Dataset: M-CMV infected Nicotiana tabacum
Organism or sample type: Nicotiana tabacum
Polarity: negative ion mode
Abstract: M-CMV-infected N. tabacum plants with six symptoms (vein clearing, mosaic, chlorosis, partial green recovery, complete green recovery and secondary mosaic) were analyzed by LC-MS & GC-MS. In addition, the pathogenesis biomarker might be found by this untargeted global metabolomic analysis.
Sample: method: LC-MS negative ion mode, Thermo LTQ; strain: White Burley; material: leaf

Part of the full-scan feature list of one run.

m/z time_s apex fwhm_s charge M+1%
475.9 38 3.8e3 2 - -
715.8 38 3.8e3 2 - -
536.8 38 3.7e3 3 - -
827.9 38 3.5e3 5 - -
723.8 38 3.5e3 3 - -
694.9 38 3.5e3 5 - -
577.5 38 3.4e3 2 - -
751.0 38 3.4e3 3 - -
747.9 38 3.4e3 3 - -
764.8 38 3.3e3 4 - -
617.8 38 3.3e3 3 - -
183.0 38 3.3e3 2 - -
460.8 38 3.3e3 3 - -
519.9 38 3.3e3 6 - -
470.0 38 3.2e3 6 - -
234.2 38 3.2e3 5 - -
493.9 38 3.1e3 3 - -
839.6 38 3.0e3 4 - -
508.0 38 2.9e3 3 - -
586.7 38 2.9e3 3 - -
710.8 38 2.9e3 3 - -
450.0 38 2.9e3 6 - -
830.0 38 2.6e3 4 - -
522.0 38 2.4e3 5 - -
708.8 39 5.5e3 3 - -
766.8 39 5.2e3 3 - -
841.7 39 5.1e3 3 - -
679.7 39 4.9e3 2 - -
735.1 39 4.7e3 5 - -
724.6 39 4.7e3 2 - -
714.6 39 4.7e3 2 - -
439.8 39 4.6e3 2 - -
777.7 39 4.1e3 3 - -
176.1 39 4.0e3 4 - -
299.0 39 3.8e3 4 - -
613.1 39 3.8e3 5 - -
751.6 39 3.8e3 4 - -
551.9 39 3.7e3 5 - -
879.5 39 3.6e3 3 - -
902.8 39 3.6e3 2 - -
844.8 39 3.5e3 3 - -
712.7 39 3.1e3 5 - -
858.6 39 3.1e3 3 - -
826.6 39 3.0e3 5 - -
909.8 39 2.9e3 3 - -
912.4 39 2.8e3 4 - -
749.8 39 2.8e3 2 - -
478.9 39 2.8e3 3 - -
920.3 39 2.7e3 3 - -
864.8 39 2.7e3 4 - -
607.6 39 2.6e3 7 - -
218.1 39 2.6e3 18 - -
993.5 39 2.2e3 3 - -
653.8 39 2.2e3 3 - -
830.6 39 2.2e3 6 - -
834.4 39 1.9e3 2 - -
701.0 39 5.5e3 3 - -
260.2 39 5.3e3 5 - -
705.6 39 5.3e3 3 - -
299.9 39 4.9e3 3 - -
719.7 39 4.3e3 2 - -
319.9 39 4.2e3 4 - -
947.6 39 4.1e3 2 - -
718.4 39 4.0e3 4 - -
753.8 39 4.0e3 4 - -
845.8 39 3.7e3 4 - -
498.8 39 3.4e3 9 - -
737.0 39 3.4e3 6 - -
685.8 39 3.4e3 4 - -
684.8 39 3.3e3 5 - -
765.7 39 2.9e3 4 - -
801.5 39 2.9e3 3 - -
634.1 39 2.9e3 6 - -
848.7 39 2.8e3 3 - -
860.2 39 2.1e3 5 - -
708.2 39 2.1e3 6 - -
772.6 39 5.5e3 2 1 79
688.6 39 5.1e3 4 - -
789.6 39 4.9e3 2 - -
838.6 39 4.8e3 4 - -
873.3 39 4.6e3 3 - -
851.1 39 4.6e3 3 - -
588.8 39 4.5e3 3 - -
967.1 39 4.5e3 3 1 74
587.9 39 4.4e3 4 - -
459.9 39 4.4e3 2 - -
904.2 39 4.2e3 5 - -
736.0 39 4.1e3 4 - -
835.7 39 3.9e3 3 - -
689.7 39 3.9e3 4 - -
939.7 39 3.9e3 2 - -
569.7 39 3.7e3 4 - -
890.6 39 3.5e3 2 - -
837.6 39 3.4e3 2 - -
571.0 39 3.2e3 6 - -
690.8 39 3.0e3 6 - -
659.1 39 3.0e3 5 - -
937.0 39 2.7e3 3 - -
637.8 39 2.6e3 3 - -
802.1 39 2.6e3 2 - -
662.0 39 2.6e3 3 - -
517.0 39 2.6e3 8 - -
753.0 39 2.2e3 3 - -
934.8 39 2.0e3 4 - -
672.7 40 5.5e3 4 - -
423.9 40 5.0e3 3 - -
790.7 40 4.9e3 3 - -
451.0 40 4.8e3 5 - -
650.9 40 4.7e3 6 - -
649.9 40 4.5e3 3 - -
610.9 40 4.5e3 3 - -
485.9 40 4.4e3 3 - -
551.0 40 4.1e3 6 - -
924.6 40 3.7e3 2 - -
783.5 40 3.7e3 3 - -
776.7 40 3.7e3 6 - -
648.8 40 3.7e3 4 - -
945.6 40 3.6e3 3 - -
917.2 40 3.3e3 2 - -
800.6 40 3.3e3 2 - -
729.0 40 3.2e3 6 - -
817.3 40 3.1e3 5 - -
812.4 40 3.0e3 2 - -
674.8 40 2.9e3 6 - -
795.8 40 2.9e3 4 - -
471.0 40 2.8e3 5 - -
490.0 40 2.5e3 4 - -
949.5 40 2.4e3 4 - -
546.0 40 2.2e3 5 - -
818.6 40 2.2e3 3 - -
977.5 40 2.1e3 4 - -
696.5 40 2.0e3 5 - -
585.0 40 1.7e3 5 - -
510.2 40 5.6e3 4 - -
447.0 40 5.3e3 3 - -
385.9 40 5.3e3 5 - -
550.0 40 5.1e3 4 - -
280.0 40 4.9e3 4 - -
572.8 40 4.8e3 6 - -
594.8 40 4.7e3 2 - -
548.8 40 4.6e3 5 - -
473.9 40 4.5e3 3 - -
244.3 40 4.3e3 2 - -
857.6 40 3.9e3 4 - -
822.0 40 3.8e3 4 - -
444.1 40 3.4e3 3 - -
975.6 40 3.3e3 3 - -
966.2 40 3.1e3 3 - -
935.5 40 2.8e3 3 - -
609.9 40 2.6e3 4 - -
443.2 40 2.4e3 4 - -
756.7 40 2.4e3 3 - -
994.1 40 1.8e3 4 - -
381.0 41 5.6e3 3 - -
406.1 41 5.0e3 3 - -
472.9 41 4.9e3 4 - -
590.0 41 4.7e3 3 - -
620.0 41 4.7e3 3 - -
343.1 41 4.6e3 3 - -
881.7 41 4.4e3 4 - -
318.1 41 4.3e3 3 - -
298.2 41 4.1e3 3 - -
348.0 41 4.0e3 5 - -
778.3 41 3.9e3 4 - -
965.5 41 3.8e3 4 - -
779.9 41 3.7e3 2 - -
658.1 41 3.5e3 5 - -
796.4 41 3.5e3 3 - -
944.2 41 3.5e3 4 - -
494.8 41 3.3e3 3 - -
327.0 41 2.9e3 4 - -
619.0 41 2.8e3 4 - -
759.6 41 2.7e3 6 - -
961.1 41 2.4e3 6 - -
927.5 41 2.3e3 3 - -
394.2 41 4.8e3 2 - -
591.1 41 4.7e3 3 1 57
227.1 41 4.5e3 4 - -
528.1 41 4.0e3 3 - -
428.1 41 3.8e3 4 - -
307.0 41 3.6e3 5 - -
336.0 41 3.6e3 4 - -
557.9 41 3.5e3 3 - -
573.7 41 3.4e3 5 - -
699.0 41 3.4e3 3 - -
678.3 41 3.2e3 3 - -
350.2 41 3.1e3 2 - -
94.1 41 2.5e3 9 - -
684.1 41 2.5e3 3 - -
553.1 41 2.4e3 3 - -
116.2 42 5.3e3 3 - -
469.1 42 5.1e3 7 - -
241.1 42 5.0e3 5 - -
514.1 42 4.2e3 4 - -
476.2 42 4.1e3 3 - -
358.4 42 4.1e3 2 - -
569.0 42 4.0e3 3 - -
498.1 42 4.0e3 3 - -
513.0 42 3.8e3 3 - -
507.1 42 3.7e3 6 - -
344.1 42 3.0e3 3 - -
622.1 42 2.9e3 4 - -
616.0 42 2.8e3 4 - -
172.1 42 2.4e3 9 - -
775.9 42 2.3e3 4 - -
353.3 42 2.2e3 6 - -
182.1 42 2.2e3 6 - -
497.1 42 2.1e3 5 - -
693.1 42 1.7e3 3 - -
315.1 42 4.2e3 3 - -
243.0 42 4.1e3 5 - -
381.9 42 3.6e3 4 - -
614.1 42 3.0e3 2 - -
488.9 42 2.7e3 4 - -
463.8 42 2.6e3 3 - -
526.0 42 2.3e3 8 - -
593.0 42 2.2e3 6 - -
657.0 42 1.8e3 3 - -
328.2 42 1.7e3 4 - -
645.0 42 1.4e3 3 - -
321.0 43 4.0e3 4 - -
281.0 43 3.8e3 4 - -
202.0 43 2.7e3 10 - -
554.0 43 2.3e3 5 - -
304.1 43 2.3e3 4 - -
525.1 43 1.9e3 3 - -
359.7 43 1.9e3 3 - -
584.1 43 1.9e3 5 - -
654.0 43 1.8e3 4 - -
565.0 43 1.7e3 3 - -
548.0 43 1.2e3 6 - -
583.1 43 1.2e3 6 - -
338.8 43 4.4e3 3 - -
478.2 43 4.1e3 5 - -
465.8 43 4.0e3 2 - -
303.9 43 4.0e3 2 - -
235.0 43 3.9e3 4 - -
485.9 43 3.8e3 4 - -
278.1 43 3.6e3 3 - -
604.0 43 3.0e3 2 - -
420.0 43 2.9e3 5 - -
271.0 43 2.8e3 6 - -
421.9 43 2.8e3 4 - -
176.1 43 2.5e3 3 - -
594.9 43 2.3e3 2 - -
526.9 43 2.3e3 3 - -
521.9 43 2.2e3 4 - -
466.8 43 2.1e3 2 - -
518.9 43 2.1e3 4 - -
645.9 43 2.0e3 2 - -
502.0 43 1.9e3 6 - -
601.2 43 1.8e3 5 - -
671.1 43 1.8e3 4 - -
530.8 43 1.8e3 3 - -
940.0 43 1.1e3 4 - -
379.0 43 5.1e3 5 - -
354.2 43 3.9e3 4 - -
318.8 43 3.4e3 3 - -
438.6 43 3.3e3 4 - -
323.0 43 3.3e3 12 - -
346.0 43 3.1e3 6 - -
155.1 43 3.0e3 6 - -
295.0 43 2.5e3 6 - -
384.9 43 2.5e3 3 - -
139.0 43 2.2e3 8 - -
436.2 43 2.1e3 4 - -
200.2 43 2.1e3 5 - -
496.0 43 2.0e3 3 - -
302.8 43 2.0e3 4 - -
198.1 43 2.0e3 6 - -
494.0 43 1.9e3 4 - -
196.1 43 1.9e3 5 - -
655.0 43 1.8e3 4 - -
273.0 43 1.8e3 7 - -
616.8 43 1.7e3 4 - -
459.0 43 1.6e3 5 - -
522.8 43 1.6e3 5 - -
724.0 43 1.5e3 4 - -
623.9 43 1.5e3 4 - -
485.1 43 1.5e3 7 - -
808.6 43 1.4e3 3 - -
338.2 44 3.6e3 3 - -
339.9 44 2.9e3 2 - -
545.6 44 2.6e3 3 - -
392.1 44 2.4e3 5 - -
538.3 44 1.7e3 3 - -
664.7 44 1.3e3 5 - -
314.0 44 1.2e3 3 - -
300.8 44 4.1e3 5 - -
189.1 44 3.4e3 11 - -
297.0 44 3.0e3 6 - -
514.8 44 2.4e3 4 - -
190.2 44 2.2e3 5 - -
580.1 44 2.0e3 6 - -
516.0 44 1.7e3 3 - -
632.9 44 1.5e3 5 - -
645.5 44 1.4e3 3 - -
600.0 44 1.2e3 3 - -
298.9 45 5.2e3 6 - -
553.0 45 4.6e3 3 - -
536.8 45 4.1e3 2 - -
461.0 45 2.9e3 3 - -
476.9 45 2.7e3 5 - -
534.3 45 2.3e3 2 - -
290.2 45 2.1e3 3 - -
462.1 45 1.8e3 4 - -
376.4 45 1.7e3 4 - -
520.8 45 1.3e3 5 - -
298.1 45 3.4e3 3 - -
353.0 45 2.5e3 4 - -
234.1 45 2.3e3 3 - -
496.7 45 1.7e3 3 - -
745.1 45 1.4e3 4 - -
391.0 46 4.8e3 2 - -
291.1 46 4.4e3 3 - -
316.1 46 2.8e3 6 - -
472.4 46 2.1e3 2 - -
535.2 46 2.1e3 3 - -
601.8 46 1.9e3 2 1 49
640.2 46 1.5e3 2 - -
576.7 46 1.5e3 4 - -
707.2 46 1.5e3 2 - -
490.7 46 1.4e3 2 - -
358.5 46 1.3e3 4 - -
611.8 46 1.0e3 3 - -
489.5 46 8.2e2 3 - -
275.1 46 5.2e3 3 - -
159.1 46 4.8e3 7 - -
508.9 46 2.3e3 5 1 41
207.0 46 1.8e3 14 - -
375.9 46 1.8e3 4 - -
293.0 46 1.8e3 6 - -
296.1 46 1.4e3 4 - -
460.0 46 1.3e3 5 - -
514.1 46 1.2e3 2 - -
313.1 46 1.0e3 4 - -
430.1 46 9.9e2 3 - -
220.0 47 3.9e3 7 - -
302.1 47 3.2e3 3 - -
384.0 47 2.1e3 4 - -
470.6 47 1.2e3 2 - -
593.9 47 1.2e3 4 - -
244.1 47 1.1e3 4 - -
533.0 47 7.3e2 5 - -
203.0 47 5.1e3 7 - -
276.8 47 4.4e3 7 - -
300.2 47 2.5e3 7 - -
240.0 47 2.0e3 6 - -
277.8 47 1.8e3 6 - -
325.0 47 1.8e3 3 - -
465.6 47 1.3e3 3 - -
303.1 47 1.2e3 3 - -
546.2 47 1.1e3 4 - -
526.2 47 1.0e3 3 - -
144.1 48 4.7e3 4 - -
250.9 48 2.3e3 2 - -
204.1 48 4.1e3 2 - -
86.2 48 2.5e3 8 - -
314.2 48 8.0e2 8 - -
549.2 48 7.7e2 3 - -
351.0 48 7.4e2 2 - -
543.6 48 7.0e2 5 - -
205.0 49 3.1e3 4 - -
482.6 49 7.6e2 5 - -
418.8 49 4.5e3 3 1 34
745.1 49 1.7e3 2 - -
503.0 49 1.7e3 4 1 45
565.1 49 1.4e3 3 - -
436.7 49 1.4e3 4 - -
444.3 49 1.3e3 3 - -
567.0 49 1.2e3 4 - -
626.0 49 1.1e3 4 - -
575.1 49 9.6e2 4 - -
345.3 49 9.6e2 2 - -
505.0 49 8.4e2 3 - -
488.1 49 8.3e2 4 - -
578.7 49 8.3e2 4 - -
494.4 49 7.5e2 3 - -
588.1 49 7.1e2 3 - -
534.9 49 6.9e2 3 - -
641.6 49 6.9e2 2 - -
478.9 50 5.2e3 2 1 31
387.1 50 4.6e3 2 1 36
379.1 50 4.4e3 3 - -
421.0 50 4.2e3 2 - -
743.2 50 3.6e3 2 - -
462.8 50 3.3e3 3 - -
419.1 50 3.0e3 3 - -
439.2 50 1.7e3 1 - -
401.1 50 1.4e3 3 - -
594.8 50 1.4e3 3 - -
559.0 50 1.4e3 3 - -
804.9 50 1.3e3 2 - -
464.8 50 1.3e3 4 - -
522.2 50 1.2e3 2 1 39
741.1 50 9.1e2 3 - -
600.7 50 8.5e2 4 - -
781.2 50 8.2e2 2 - -
788.7 50 8.0e2 2 - -
422.2 50 4.6e3 3 - -
